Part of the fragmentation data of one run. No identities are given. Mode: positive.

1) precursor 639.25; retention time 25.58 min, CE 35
401.32 -> 136
457.23 -> 255
471.22 -> 174
475.15 -> 706
482.56 -> 162
483.23 -> 502
500.41 -> 333
501.19 -> 709
592.37 -> 146
593.25 -> 871
610.36 -> 485
611.25 -> 1483
620.41 -> 2042
621.19 -> 9999

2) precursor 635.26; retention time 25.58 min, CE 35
454.28 -> 162
468.26 -> 145
472.17 -> 478
480.19 -> 734
497.36 -> 229
498.25 -> 663
589.23 -> 489
606.59 -> 215
607.21 -> 1272
617.16 -> 9999

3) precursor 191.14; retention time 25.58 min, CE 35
71.01 -> 502
85.11 -> 633
95.12 -> 335
97.12 -> 512
105.14 -> 366
107.09 -> 966
109.10 -> 2695
119.14 -> 174
121.13 -> 3430
123.15 -> 773
131.17 -> 984
133.07 -> 1219
135.04 -> 1849
145.14 -> 345
147.12 -> 2084
149.10 -> 1725
149.99 -> 224
163.06 -> 547
173.13 -> 9999

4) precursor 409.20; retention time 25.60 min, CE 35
261.21 -> 170
335.04 -> 873
352.31 -> 1387
352.93 -> 9999
389.19 -> 118
390.48 -> 332
391.17 -> 600

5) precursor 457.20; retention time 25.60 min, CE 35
135.19 -> 127
153.15 -> 122
163.26 -> 148
173.16 -> 344
191.22 -> 3530
209.15 -> 6118
249.04 -> 224
277.22 -> 109
281.24 -> 151
295.13 -> 279
299.03 -> 226
317.11 -> 315
319.19 -> 162
321.21 -> 190
327.13 -> 141
333.32 -> 112
335.23 -> 211
347.02 -> 112
377.14 -> 148
395.12 -> 242
403.13 -> 381
411.15 -> 282
413.28 -> 267
421.05 -> 1665
429.26 -> 279
437.20 -> 127
438.99 -> 9999
448.16 -> 435

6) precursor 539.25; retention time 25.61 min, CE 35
159.14 -> 438
161.13 -> 365
173.09 -> 435
179.12 -> 1467
189.10 -> 4084
191.28 -> 417
197.13 -> 8534
207.25 -> 9999
213.28 -> 392
215.18 -> 704
217.13 -> 407
231.04 -> 772
233.21 -> 1315
234.92 -> 381
255.24 -> 884
273.21 -> 8817
291.24 -> 5761
315.15 -> 517
409.11 -> 470
419.27 -> 405
437.15 -> 373
445.09 -> 715
455.30 -> 6962
481.32 -> 3501
495.31 -> 802
503.23 -> 989
521.14 -> 2459
530.37 -> 438

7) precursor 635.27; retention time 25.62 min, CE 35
398.19 -> 139
454.23 -> 135
468.16 -> 173
472.22 -> 480
480.32 -> 413
497.40 -> 168
498.21 -> 582
588.78 -> 112
589.41 -> 416
606.39 -> 320
607.26 -> 1472
617.17 -> 9999

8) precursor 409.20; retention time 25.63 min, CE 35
335.06 -> 1061
352.87 -> 9999
391.09 -> 338

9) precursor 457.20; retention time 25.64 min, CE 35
135.14 -> 222
163.08 -> 269
173.18 -> 431
191.10 -> 3137
195.04 -> 190
209.12 -> 4628
227.02 -> 253
233.18 -> 175
249.00 -> 168
271.14 -> 178
277.13 -> 151
292.53 -> 255
293.16 -> 296
295.16 -> 170
299.25 -> 353
317.08 -> 1867
332.97 -> 199
334.70 -> 219
335.32 -> 511
353.29 -> 193
395.30 -> 269
403.09 -> 695
413.12 -> 161
420.47 -> 333
421.18 -> 3012
429.41 -> 179
439.03 -> 9999
448.17 -> 200

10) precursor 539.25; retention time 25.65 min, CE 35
159.12 -> 371
161.14 -> 432
173.13 -> 494
179.16 -> 1188
189.27 -> 3945
197.14 -> 8793
207.22 -> 9730
213.18 -> 462
215.16 -> 422
217.21 -> 511
231.04 -> 797
233.24 -> 1171
235.00 -> 282
255.30 -> 852
273.18 -> 9999
291.13 -> 5776
315.11 -> 352
409.16 -> 376
411.23 -> 275
419.29 -> 294
437.18 -> 365
445.14 -> 747
455.25 -> 6850
481.27 -> 2306
485.25 -> 312
495.41 -> 503
503.14 -> 690
521.09 -> 2534

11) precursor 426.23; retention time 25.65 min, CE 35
352.96 -> 845
407.47 -> 284
408.76 -> 9999
412.05 -> 271

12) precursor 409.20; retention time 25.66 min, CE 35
335.09 -> 1290
352.32 -> 1159
352.94 -> 9999
391.04 -> 284

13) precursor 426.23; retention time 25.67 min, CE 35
352.90 -> 1138
407.24 -> 315
408.13 -> 1416
408.82 -> 9999

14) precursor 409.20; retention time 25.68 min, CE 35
233.18 -> 286
243.47 -> 284
245.10 -> 392
261.68 -> 753
324.04 -> 510
327.20 -> 296
335.12 -> 846
335.98 -> 2225
340.60 -> 667
341.54 -> 299
346.49 -> 294
352.91 -> 3010
354.03 -> 9999
363.07 -> 444
364.29 -> 545
365.01 -> 675
366.02 -> 1368
374.19 -> 706
378.26 -> 259
381.42 -> 249
382.36 -> 259
391.36 -> 801
392.25 -> 5087
393.29 -> 1369
394.12 -> 610
395.66 -> 852
400.93 -> 1224
401.78 -> 439

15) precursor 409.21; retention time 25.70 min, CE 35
335.02 -> 1183
352.88 -> 9999
390.36 -> 115
391.00 -> 235

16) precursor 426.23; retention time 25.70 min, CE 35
352.91 -> 1045
406.97 -> 111
408.69 -> 9999

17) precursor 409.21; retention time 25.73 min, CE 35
335.03 -> 1288
352.91 -> 9999
390.46 -> 105
391.08 -> 218

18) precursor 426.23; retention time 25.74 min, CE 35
352.97 -> 1216
408.19 -> 3152
408.88 -> 9999

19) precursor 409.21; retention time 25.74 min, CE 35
173.96 -> 613
233.26 -> 722
244.34 -> 1329
248.90 -> 713
261.10 -> 670
262.30 -> 893
263.33 -> 631
335.37 -> 591
336.16 -> 2296
340.63 -> 5722
341.44 -> 630
348.42 -> 895
351.78 -> 600
353.10 -> 4633
354.04 -> 9999
356.16 -> 724
363.40 -> 665
364.31 -> 721
365.24 -> 909
366.08 -> 1517
374.28 -> 1193
381.88 -> 597
387.63 -> 1423
391.99 -> 8759
393.28 -> 1374
396.58 -> 609
400.90 -> 4731
401.73 -> 1127

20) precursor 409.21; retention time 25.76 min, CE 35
335.08 -> 1141
352.86 -> 9999
390.47 -> 136
391.09 -> 309

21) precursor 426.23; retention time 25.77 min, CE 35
352.85 -> 1078
408.06 -> 2095
408.84 -> 9999
417.20 -> 194

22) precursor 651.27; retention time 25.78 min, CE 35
414.33 -> 219
498.14 -> 137
605.36 -> 907
633.19 -> 9999

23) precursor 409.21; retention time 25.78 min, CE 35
164.62 -> 478
252.27 -> 796
261.14 -> 605
262.07 -> 1927
308.04 -> 534
318.46 -> 554
329.20 -> 480
335.59 -> 953
336.35 -> 1200
340.12 -> 939
340.96 -> 5117
341.98 -> 643
348.06 -> 933
349.20 -> 1000
353.10 -> 1187
354.00 -> 2452
357.32 -> 750
360.68 -> 450
363.64 -> 918
364.42 -> 1205
366.29 -> 1886
373.91 -> 1241
374.70 -> 611
392.13 -> 9999
393.26 -> 1146
395.73 -> 449
400.76 -> 2885
401.40 -> 1553

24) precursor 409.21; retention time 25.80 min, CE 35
335.05 -> 1205
340.07 -> 119
352.90 -> 9999
390.46 -> 307
391.09 -> 743

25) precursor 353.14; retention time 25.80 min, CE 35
105.12 -> 105
231.15 -> 265
298.82 -> 171
317.02 -> 1355
334.96 -> 9999
344.08 -> 148

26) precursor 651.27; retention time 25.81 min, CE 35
414.30 -> 300
498.25 -> 168
514.26 -> 124
605.31 -> 888
633.24 -> 9999

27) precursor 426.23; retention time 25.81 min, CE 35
353.01 -> 1064
370.31 -> 107
381.01 -> 118
407.85 -> 1207
408.71 -> 9999
411.42 -> 126
412.22 -> 163
416.56 -> 100
417.18 -> 163
417.81 -> 132

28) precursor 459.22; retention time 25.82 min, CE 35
133.14 -> 1544
147.21 -> 229
149.05 -> 165
175.18 -> 9999
193.07 -> 7778
209.33 -> 127
211.01 -> 5434
213.10 -> 145
231.02 -> 266
248.92 -> 572
253.02 -> 156
267.06 -> 136
283.15 -> 201
297.28 -> 144
301.25 -> 245
311.12 -> 241
319.19 -> 117
329.38 -> 166
337.14 -> 279
355.08 -> 124
361.39 -> 144
405.22 -> 654
413.18 -> 207
415.31 -> 387
423.01 -> 2113
440.55 -> 2325
441.19 -> 5820
450.17 -> 480

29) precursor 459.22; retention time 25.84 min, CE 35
133.11 -> 1103
147.12 -> 112
149.26 -> 209
175.16 -> 9999
191.20 -> 148
193.07 -> 6586
209.10 -> 333
210.48 -> 936
211.20 -> 4472
230.92 -> 169
249.07 -> 673
318.06 -> 168
336.15 -> 101
404.45 -> 124
405.17 -> 307
422.24 -> 419
423.08 -> 1035
439.17 -> 324
439.79 -> 306
440.82 -> 4865

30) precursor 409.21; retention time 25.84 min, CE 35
195.13 -> 236
201.23 -> 199
213.01 -> 315
215.14 -> 280
225.21 -> 209
243.17 -> 682
248.93 -> 232
261.13 -> 1326
279.25 -> 467
303.25 -> 194
331.38 -> 285
335.06 -> 1909
339.49 -> 214
340.31 -> 1346
345.12 -> 194
346.97 -> 490
352.35 -> 2427
353.04 -> 9999
355.22 -> 270
363.25 -> 865
365.06 -> 1284
372.51 -> 260
373.15 -> 1178
381.14 -> 309
389.07 -> 218
390.46 -> 1227
391.13 -> 7089
400.06 -> 1059

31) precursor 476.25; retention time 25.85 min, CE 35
175.15 -> 5497
193.00 -> 3820
211.06 -> 3640
249.02 -> 519
405.20 -> 153
422.95 -> 1040
440.20 -> 1412
440.99 -> 5234
457.20 -> 272
458.26 -> 2654
458.92 -> 9999

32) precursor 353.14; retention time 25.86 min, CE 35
105.08 -> 399
231.12 -> 302
249.00 -> 110
291.23 -> 102
298.71 -> 155
316.92 -> 1334
335.00 -> 9999
344.02 -> 261

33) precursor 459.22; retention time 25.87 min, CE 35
133.11 -> 1157
147.19 -> 112
149.21 -> 203
175.10 -> 9999
191.21 -> 200
193.03 -> 6650
209.14 -> 430
211.06 -> 5351
231.07 -> 174
248.95 -> 743
318.17 -> 109
405.08 -> 391
422.12 -> 309
423.13 -> 1126
439.34 -> 441
440.31 -> 1401
440.99 -> 3447

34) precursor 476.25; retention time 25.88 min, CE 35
175.14 -> 4304
193.13 -> 3559
210.98 -> 3000
249.03 -> 438
405.11 -> 187
422.93 -> 1086
439.40 -> 219
440.34 -> 1290
441.09 -> 4209
457.48 -> 445
458.83 -> 9999

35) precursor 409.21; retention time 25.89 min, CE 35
195.28 -> 444
215.01 -> 321
225.29 -> 334
229.16 -> 257
230.95 -> 260
243.22 -> 840
248.99 -> 295
261.18 -> 1734
278.96 -> 1064
299.13 -> 218
303.35 -> 388
317.27 -> 241
331.24 -> 333
332.27 -> 204
334.98 -> 1897
340.31 -> 1575
345.04 -> 316
347.23 -> 972
352.25 -> 1095
353.01 -> 8764
363.27 -> 1119
364.18 -> 352
365.17 -> 1697
367.42 -> 250
373.08 -> 596
381.20 -> 209
391.07 -> 9999
400.13 -> 767

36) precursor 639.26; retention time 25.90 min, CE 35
401.29 -> 195
447.29 -> 117
457.28 -> 377
460.35 -> 370
471.28 -> 274
475.08 -> 1214
482.61 -> 107
483.25 -> 271
501.22 -> 592
592.57 -> 138
593.30 -> 843
603.20 -> 320
610.65 -> 576
611.27 -> 1179
620.42 -> 1454
621.27 -> 9999

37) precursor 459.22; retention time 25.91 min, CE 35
133.17 -> 1146
149.13 -> 186
175.17 -> 9999
191.11 -> 425
192.28 -> 873
193.06 -> 5556
209.14 -> 1395
210.37 -> 2220
211.14 -> 3820
231.12 -> 149
248.96 -> 522
317.10 -> 101
318.25 -> 133
336.13 -> 133
404.11 -> 158
405.16 -> 343
421.10 -> 120
422.21 -> 803
423.13 -> 1200
439.16 -> 539
440.18 -> 1898
441.03 -> 3537
442.23 -> 192
449.72 -> 169
450.82 -> 107

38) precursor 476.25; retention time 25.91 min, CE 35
175.16 -> 5541
193.06 -> 3730
211.08 -> 3703
231.15 -> 125
249.15 -> 489
405.25 -> 214
422.46 -> 121
423.08 -> 1081
440.08 -> 939
440.89 -> 6254
457.55 -> 494
458.33 -> 3296
458.98 -> 9999
467.00 -> 335

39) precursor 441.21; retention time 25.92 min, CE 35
133.16 -> 1495
175.14 -> 8813
192.99 -> 4770
211.05 -> 2053
231.12 -> 632
237.08 -> 370
245.18 -> 333
283.40 -> 370
293.23 -> 431
301.07 -> 684
311.18 -> 390
319.18 -> 855
337.16 -> 418
352.97 -> 313
355.41 -> 351
367.22 -> 464
375.74 -> 341
379.32 -> 559
387.29 -> 434
395.26 -> 683
397.21 -> 570
405.21 -> 3112
409.28 -> 363
418.76 -> 322
422.52 -> 3921
423.15 -> 9999
431.65 -> 386
432.48 -> 330

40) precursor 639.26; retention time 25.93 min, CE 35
401.27 -> 137
457.27 -> 253
460.33 -> 305
468.25 -> 102
471.14 -> 388
474.45 -> 153
475.19 -> 642
483.22 -> 231
501.09 -> 446
592.53 -> 107
593.32 -> 568
603.24 -> 254
610.14 -> 255
611.30 -> 1080
621.15 -> 9999

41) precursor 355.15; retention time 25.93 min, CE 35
131.12 -> 389
161.18 -> 121
189.10 -> 437
206.97 -> 405
319.03 -> 165
337.03 -> 9999

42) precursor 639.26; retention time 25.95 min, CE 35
401.29 -> 145
457.21 -> 278
460.34 -> 300
471.17 -> 462
474.50 -> 124
475.21 -> 564
483.26 -> 261
501.28 -> 397
592.69 -> 171
593.31 -> 602
603.18 -> 334
610.47 -> 612
611.24 -> 822
620.56 -> 2043
621.20 -> 9999

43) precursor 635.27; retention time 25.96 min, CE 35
398.27 -> 238
454.40 -> 225
468.21 -> 254
471.79 -> 138
472.40 -> 677
480.20 -> 233
498.29 -> 357
589.28 -> 519
599.24 -> 350
606.46 -> 367
607.27 -> 1199
617.21 -> 9999
626.09 -> 162

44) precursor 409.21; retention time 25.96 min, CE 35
149.00 -> 286
195.21 -> 546
201.16 -> 261
215.17 -> 572
225.29 -> 293
228.99 -> 307
243.25 -> 1590
261.13 -> 2221
279.18 -> 525
281.01 -> 284
302.45 -> 287
311.28 -> 255
331.03 -> 330
334.55 -> 361
335.23 -> 743
344.62 -> 492
345.37 -> 358
347.04 -> 371
352.43 -> 1050
353.10 -> 4821
363.30 -> 1039
365.15 -> 1881
367.36 -> 335
373.20 -> 1794
381.07 -> 448
387.10 -> 679
391.12 -> 9999
399.98 -> 843

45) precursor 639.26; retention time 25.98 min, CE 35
401.23 -> 102
457.36 -> 150
460.27 -> 156
471.23 -> 381
472.12 -> 130
473.13 -> 252
474.24 -> 165
475.23 -> 384
476.23 -> 103
483.35 -> 207
500.42 -> 126
501.18 -> 271
591.22 -> 199
592.40 -> 139
593.29 -> 561
594.28 -> 179
609.20 -> 2641
610.22 -> 1032
611.23 -> 843
612.34 -> 172
619.27 -> 1841
620.34 -> 3552
621.23 -> 9999
622.25 -> 2575

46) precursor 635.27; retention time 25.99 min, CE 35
398.14 -> 146
454.18 -> 280
468.18 -> 348
472.19 -> 579
480.17 -> 271
498.18 -> 239
589.22 -> 548
599.20 -> 440
606.40 -> 348
607.22 -> 1248
617.15 -> 9999
626.14 -> 171

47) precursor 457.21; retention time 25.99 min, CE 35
163.11 -> 773
173.23 -> 305
181.20 -> 202
191.10 -> 2602
195.06 -> 304
209.13 -> 6606
213.08 -> 480
227.05 -> 811
231.07 -> 171
236.13 -> 139
237.03 -> 159
281.12 -> 162
292.88 -> 392
299.16 -> 934
307.01 -> 143
317.17 -> 1128
327.24 -> 181
334.58 -> 152
335.23 -> 640
353.18 -> 406
385.21 -> 199
395.29 -> 154
403.17 -> 623
411.23 -> 445
413.14 -> 162
421.03 -> 2937
439.15 -> 9999
448.03 -> 868

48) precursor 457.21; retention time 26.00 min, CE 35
133.17 -> 381
175.23 -> 2585
192.59 -> 420
193.21 -> 1335
209.16 -> 295
211.19 -> 1115
265.28 -> 359
283.09 -> 1225
293.22 -> 257
297.23 -> 248
311.22 -> 1783
329.00 -> 1318
371.17 -> 336
377.66 -> 499
385.35 -> 418
390.58 -> 2883
391.26 -> 296
395.07 -> 299
405.25 -> 267
413.16 -> 765
415.29 -> 384
423.15 -> 1277
427.76 -> 659
428.50 -> 1124
431.09 -> 398
437.42 -> 253
441.11 -> 9999
450.10 -> 2397

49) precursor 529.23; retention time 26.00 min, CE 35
175.13 -> 655
207.16 -> 706
245.20 -> 1273
263.14 -> 8427
265.16 -> 622
279.17 -> 779
280.97 -> 8329
353.21 -> 462
357.12 -> 1435
391.06 -> 657
399.35 -> 569
406.68 -> 417
413.25 -> 1100
429.13 -> 936
435.15 -> 462
443.08 -> 1804
447.92 -> 523
475.09 -> 1093
483.17 -> 809
484.71 -> 808
485.41 -> 757
493.07 -> 5122
505.82 -> 598
510.45 -> 5068
511.22 -> 9999
515.05 -> 436
519.50 -> 1525
520.38 -> 634

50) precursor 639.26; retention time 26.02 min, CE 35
401.27 -> 138
457.24 -> 135
470.63 -> 206
471.31 -> 282
473.28 -> 241
474.30 -> 104
475.26 -> 343
476.25 -> 114
483.21 -> 180
500.29 -> 114
501.20 -> 278
502.24 -> 113
591.18 -> 235
592.43 -> 227
593.27 -> 394
594.24 -> 133
609.21 -> 3859
610.21 -> 1352
611.21 -> 680
612.30 -> 173
619.17 -> 1817
620.24 -> 2978
621.25 -> 9999
622.23 -> 2824
629.25 -> 105

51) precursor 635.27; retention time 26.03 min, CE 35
398.32 -> 154
454.28 -> 140
468.22 -> 372
472.27 -> 435
480.21 -> 233
498.19 -> 266
588.47 -> 130
589.27 -> 402
599.29 -> 327
605.60 -> 123
606.26 -> 1072
607.26 -> 1532
617.15 -> 9999
626.12 -> 151

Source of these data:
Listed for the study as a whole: Physcomitrium patens, blank sample
Acquired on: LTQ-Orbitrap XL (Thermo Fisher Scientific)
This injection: treatment: 15N treatment; tissue: gametophore; strain: Gransden
Data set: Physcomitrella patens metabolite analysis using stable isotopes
